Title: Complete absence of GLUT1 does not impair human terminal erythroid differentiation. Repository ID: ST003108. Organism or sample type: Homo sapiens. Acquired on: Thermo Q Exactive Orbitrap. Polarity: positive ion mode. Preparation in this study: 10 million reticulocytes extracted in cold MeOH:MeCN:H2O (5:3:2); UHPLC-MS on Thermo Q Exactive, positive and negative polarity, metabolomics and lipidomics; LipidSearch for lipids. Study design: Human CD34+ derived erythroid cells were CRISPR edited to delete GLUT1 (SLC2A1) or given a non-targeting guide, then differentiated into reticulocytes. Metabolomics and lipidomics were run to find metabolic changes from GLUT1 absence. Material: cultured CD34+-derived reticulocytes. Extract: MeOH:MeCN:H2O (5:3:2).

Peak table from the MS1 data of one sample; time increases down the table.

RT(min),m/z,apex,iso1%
1.43,145.035,1.3e4,-
1.43,91.058,1.3e4,-
1.43,229.180,1.2e4,-
1.43,151.148,9.8e3,-
1.43,123.041,9.7e3,-
1.43,146.081,9.7e3,-
1.44,149.023,1.9e5,-
1.44,143.039,3.0e4,-
1.44,151.035,2.8e4,-
1.44,143.997,1.9e4,-
1.44,159.006,1.4e4,-
1.44,241.216,1.3e4,-
1.44,269.211,1.1e4,-
1.44,173.117,7.7e3,-
1.45,70.013,1.4e5,-
1.45,170.096,2.2e4,-
1.45,155.974,5.3e4,-
1.45,91.028,9.1e3,-
1.45,124.059,7.9e3,-
1.46,110.009,5.4e4,-
1.46,402.130,2.4e4,-
1.46,102.034,1.3e4,-
1.46,138.066,1.0e4,-
1.46,239.237,1.0e4,-
1.46,198.001,8.9e3,-
1.46,269.247,8.5e3,-
1.47,279.091,2.1e4,-
1.47,72.069,1.4e4,-
1.47,137.082,1.0e4,-
1.47,116.977,7.6e3,-
1.48,121.972,3.6e4,-
1.48,280.162,1.3e4,-
1.48,97.077,9.8e3,-
1.48,71.530,9.2e3,-
1.48,760.220,8.9e3,-
1.49,235.169,1.8e4,-
1.49,87.506,1.6e4,-
1.49,413.266,1.5e4,-
1.49,90.977,1.2e4,-
1.49,200.078,1.1e4,-
